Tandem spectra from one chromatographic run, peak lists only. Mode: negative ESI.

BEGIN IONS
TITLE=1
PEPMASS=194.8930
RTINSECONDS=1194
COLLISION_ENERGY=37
126.9054 100
194.8929 4
END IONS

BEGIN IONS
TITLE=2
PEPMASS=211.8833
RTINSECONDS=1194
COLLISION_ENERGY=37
50.4900 3
118.3951 3
126.9054 100
211.8828 5
END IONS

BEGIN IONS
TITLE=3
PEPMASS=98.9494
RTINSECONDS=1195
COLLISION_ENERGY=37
82.9544 5
98.9494 100
END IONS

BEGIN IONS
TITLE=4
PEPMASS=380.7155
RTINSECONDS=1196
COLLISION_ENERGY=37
126.9054 100
380.7162 11
END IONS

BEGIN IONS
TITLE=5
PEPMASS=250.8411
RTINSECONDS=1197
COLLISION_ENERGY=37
100.9465 100
126.9053 12
250.8411 13
END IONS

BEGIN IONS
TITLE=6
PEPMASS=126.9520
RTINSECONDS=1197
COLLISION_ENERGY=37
126.9055 100
127.0498 1
END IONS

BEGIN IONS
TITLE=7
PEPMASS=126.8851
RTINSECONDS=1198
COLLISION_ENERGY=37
126.9055 100
127.0517 1
END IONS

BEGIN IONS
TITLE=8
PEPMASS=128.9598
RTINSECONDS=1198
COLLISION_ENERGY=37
66.8659 41
67.6085 48
71.7392 44
71.9572 100
101.7201 44
102.4128 56
END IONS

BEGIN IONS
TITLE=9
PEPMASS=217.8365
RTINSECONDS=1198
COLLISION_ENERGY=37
65.3161 5
122.4311 4
126.9054 48
217.8367 100
END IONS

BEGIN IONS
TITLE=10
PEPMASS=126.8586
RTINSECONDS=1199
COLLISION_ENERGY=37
126.9054 100
END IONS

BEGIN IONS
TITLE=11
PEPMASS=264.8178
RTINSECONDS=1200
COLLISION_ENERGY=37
62.7477 6
81.6940 5
97.6566 6
98.9493 100
126.9056 56
264.8176 7
END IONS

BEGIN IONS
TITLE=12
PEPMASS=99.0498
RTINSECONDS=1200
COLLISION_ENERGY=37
82.9544 100
99.0501 18
END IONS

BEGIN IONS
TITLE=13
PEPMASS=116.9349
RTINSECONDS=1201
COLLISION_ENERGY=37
73.0297 100
99.0091 8
116.9351 7
END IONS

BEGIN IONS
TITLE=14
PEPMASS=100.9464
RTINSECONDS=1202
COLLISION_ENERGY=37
84.9514 4
100.9464 100
END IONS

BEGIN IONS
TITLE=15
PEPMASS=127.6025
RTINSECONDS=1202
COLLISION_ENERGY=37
81.0184 98
94.8549 86
105.0385 83
121.0999 100
END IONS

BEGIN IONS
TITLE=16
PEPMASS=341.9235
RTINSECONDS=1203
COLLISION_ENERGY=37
64.0862 3
72.5831 7
78.3410 3
81.7116 3
90.9320 4
126.9053 100
135.5006 4
159.4937 4
END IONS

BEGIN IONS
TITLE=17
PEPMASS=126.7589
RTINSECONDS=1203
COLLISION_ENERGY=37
126.9054 100
END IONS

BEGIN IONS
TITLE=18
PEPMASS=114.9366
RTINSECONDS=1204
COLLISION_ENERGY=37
61.4092 4
71.1066 26
72.3149 4
114.9364 100
END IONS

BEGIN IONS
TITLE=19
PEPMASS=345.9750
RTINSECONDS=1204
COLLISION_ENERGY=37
100.9463 100
107.0927 13
140.0307 15
190.7988 16
238.0948 37
295.3425 15
325.9962 16
END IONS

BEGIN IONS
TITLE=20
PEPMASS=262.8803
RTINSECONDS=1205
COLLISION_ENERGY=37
55.5481 7
60.8814 6
72.5637 8
93.0528 6
95.6040 7
107.7058 7
122.6085 7
126.9056 100
194.8933 9
END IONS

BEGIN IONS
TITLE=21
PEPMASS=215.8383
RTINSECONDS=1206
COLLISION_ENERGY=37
58.0883 2
126.9056 50
213.8497 2
215.8386 100
END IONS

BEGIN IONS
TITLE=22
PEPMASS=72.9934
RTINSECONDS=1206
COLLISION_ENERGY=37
72.4053 71
72.9934 97
73.0297 100
END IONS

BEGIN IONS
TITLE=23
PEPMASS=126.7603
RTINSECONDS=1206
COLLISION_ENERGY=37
126.9054 100
END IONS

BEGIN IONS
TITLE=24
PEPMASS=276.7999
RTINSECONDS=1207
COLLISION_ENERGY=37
126.9054 100
276.8001 93
END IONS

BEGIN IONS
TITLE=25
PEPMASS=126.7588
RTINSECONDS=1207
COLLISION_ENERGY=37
126.9054 100
127.0494 1
END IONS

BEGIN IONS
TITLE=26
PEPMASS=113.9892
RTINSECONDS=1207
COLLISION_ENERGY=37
54.3830 87
63.8973 100
79.4201 84
110.9829 89
END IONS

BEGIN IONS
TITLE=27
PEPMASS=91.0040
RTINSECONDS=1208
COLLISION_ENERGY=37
51.8372 73
72.4129 100
72.4162 81
END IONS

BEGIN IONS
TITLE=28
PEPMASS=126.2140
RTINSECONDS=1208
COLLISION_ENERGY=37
72.8274 92
78.7244 72
126.2136 100
END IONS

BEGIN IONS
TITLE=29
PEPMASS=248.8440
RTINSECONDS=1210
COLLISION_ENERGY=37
98.9494 100
112.9862 5
126.9056 11
248.8443 16
END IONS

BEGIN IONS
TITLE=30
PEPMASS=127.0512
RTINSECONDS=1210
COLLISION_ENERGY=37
126.9053 100
END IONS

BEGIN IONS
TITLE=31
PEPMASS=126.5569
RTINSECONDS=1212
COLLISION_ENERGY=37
126.9054 100
END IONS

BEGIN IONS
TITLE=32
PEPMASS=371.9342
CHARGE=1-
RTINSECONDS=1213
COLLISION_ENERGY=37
126.9054 100
END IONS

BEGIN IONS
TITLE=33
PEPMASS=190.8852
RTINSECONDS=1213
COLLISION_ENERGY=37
115.0547 4
174.8904 28
180.8678 5
190.8855 100
END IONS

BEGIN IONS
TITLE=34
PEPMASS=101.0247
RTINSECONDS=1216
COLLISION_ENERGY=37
84.9514 100
END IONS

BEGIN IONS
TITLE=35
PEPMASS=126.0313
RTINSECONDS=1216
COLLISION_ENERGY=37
56.4544 75
64.8333 100
67.4699 82
68.2819 80
78.7454 72
81.0639 81
86.9868 89
96.2265 86
112.4115 83
120.4925 83
END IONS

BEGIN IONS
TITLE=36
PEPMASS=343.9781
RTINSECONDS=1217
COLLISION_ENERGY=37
58.4872 8
59.5000 9
61.2389 6
72.3800 12
89.6646 8
98.9493 100
143.3301 8
176.4050 8
284.5342 8
307.4292 8
END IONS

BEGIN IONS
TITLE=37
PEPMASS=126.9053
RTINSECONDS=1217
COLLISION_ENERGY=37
126.9054 100
END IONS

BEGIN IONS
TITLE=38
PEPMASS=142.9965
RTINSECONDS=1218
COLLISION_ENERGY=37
59.1292 10
59.9550 10
63.4343 9
71.6717 28
71.6751 15
73.6902 10
75.0089 100
81.6554 9
84.6168 9
92.4101 11
94.7644 9
95.6272 10
END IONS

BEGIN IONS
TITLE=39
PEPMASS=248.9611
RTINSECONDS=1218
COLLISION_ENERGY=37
98.9493 100
112.9861 5
126.9054 10
END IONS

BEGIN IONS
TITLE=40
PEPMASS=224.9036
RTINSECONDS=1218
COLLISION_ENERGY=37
126.9054 100
224.9047 4
END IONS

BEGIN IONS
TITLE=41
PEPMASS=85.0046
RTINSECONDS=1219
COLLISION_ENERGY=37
51.7573 62
85.0048 100
END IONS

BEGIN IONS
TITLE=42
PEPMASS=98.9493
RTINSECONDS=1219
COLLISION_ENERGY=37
82.9543 4
98.9493 100
END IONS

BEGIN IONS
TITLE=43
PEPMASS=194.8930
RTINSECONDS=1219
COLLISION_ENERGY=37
126.9052 100
194.8931 4
END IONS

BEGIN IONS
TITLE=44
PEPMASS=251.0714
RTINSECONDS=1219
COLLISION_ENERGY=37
79.9575 14
100.9464 100
126.9053 13
207.0818 22
251.0715 15
END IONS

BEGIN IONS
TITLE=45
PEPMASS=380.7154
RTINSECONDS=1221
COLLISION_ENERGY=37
126.9054 100
380.7158 12
END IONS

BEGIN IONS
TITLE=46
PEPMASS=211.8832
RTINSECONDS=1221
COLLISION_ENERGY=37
122.8013 3
126.9055 100
211.8850 11
END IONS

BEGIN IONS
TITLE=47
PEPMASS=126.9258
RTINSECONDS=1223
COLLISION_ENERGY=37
126.9054 100
127.0501 1
END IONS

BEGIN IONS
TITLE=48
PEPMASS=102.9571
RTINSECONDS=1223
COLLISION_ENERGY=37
59.0139 100
82.0444 5
92.9142 6
END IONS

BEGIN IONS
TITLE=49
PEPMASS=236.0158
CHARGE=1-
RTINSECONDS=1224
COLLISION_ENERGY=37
68.8945 8
76.8858 10
81.0700 8
100.0413 10
132.8916 8
168.0281 100
200.8882 8
END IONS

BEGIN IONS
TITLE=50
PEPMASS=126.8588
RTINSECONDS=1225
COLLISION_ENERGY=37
126.9054 100
END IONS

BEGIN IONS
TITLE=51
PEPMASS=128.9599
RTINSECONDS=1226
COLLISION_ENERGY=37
63.5984 100
END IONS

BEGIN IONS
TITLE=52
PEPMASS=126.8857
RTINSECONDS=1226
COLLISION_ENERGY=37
126.9054 100
END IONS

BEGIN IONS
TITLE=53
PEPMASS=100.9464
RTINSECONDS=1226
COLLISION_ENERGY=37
84.9515 4
100.9464 100
END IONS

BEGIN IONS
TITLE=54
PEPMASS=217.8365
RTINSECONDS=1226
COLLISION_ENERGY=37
74.9739 4
75.0559 5
126.9053 48
217.8367 100
END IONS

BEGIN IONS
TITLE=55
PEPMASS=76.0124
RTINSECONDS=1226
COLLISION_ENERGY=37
50.6037 12
61.0185 14
76.0125 100
END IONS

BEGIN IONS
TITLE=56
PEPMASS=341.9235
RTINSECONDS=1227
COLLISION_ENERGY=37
65.3278 4
72.4035 6
89.2971 4
110.2709 4
126.9053 100
150.9032 5
302.3004 4
END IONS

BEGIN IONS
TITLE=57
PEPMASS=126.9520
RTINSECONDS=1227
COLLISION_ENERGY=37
126.9054 100
127.0483 1
END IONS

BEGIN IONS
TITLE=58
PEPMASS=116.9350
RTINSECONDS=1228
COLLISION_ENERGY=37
71.5359 10
73.0297 100
116.9350 97
END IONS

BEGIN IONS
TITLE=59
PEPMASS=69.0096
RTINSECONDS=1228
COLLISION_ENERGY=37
50.8044 92
56.3241 100
57.5661 85
58.3900 84
69.0097 97
END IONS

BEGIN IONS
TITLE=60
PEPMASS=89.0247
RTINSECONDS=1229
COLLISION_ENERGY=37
71.2408 100
89.0247 30
END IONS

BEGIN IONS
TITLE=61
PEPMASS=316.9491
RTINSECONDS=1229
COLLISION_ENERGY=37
112.9860 100
126.9058 71
218.2653 7
END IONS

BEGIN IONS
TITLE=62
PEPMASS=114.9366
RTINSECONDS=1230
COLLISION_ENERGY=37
65.7389 3
71.7283 8
71.7320 8
79.1368 4
114.9369 100
END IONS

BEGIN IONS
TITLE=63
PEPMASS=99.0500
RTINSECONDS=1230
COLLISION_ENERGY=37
82.9544 100
END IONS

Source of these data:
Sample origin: Mus musculus
Acquired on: Thermo Q Exactive Plus Orbitrap
Study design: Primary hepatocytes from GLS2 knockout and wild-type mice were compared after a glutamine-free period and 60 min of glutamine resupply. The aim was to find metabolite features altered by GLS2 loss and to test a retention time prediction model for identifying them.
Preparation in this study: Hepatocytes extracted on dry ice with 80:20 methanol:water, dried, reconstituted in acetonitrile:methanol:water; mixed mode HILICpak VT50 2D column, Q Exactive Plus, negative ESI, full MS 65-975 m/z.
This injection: time: 60 min after glutamine; genotype: wild type; material: primary hepatocytes; treatment: 5 mM glutamine resupply after glutamine-free medium
Study: GLS2KO vs WT mouse hepatocytes
Repository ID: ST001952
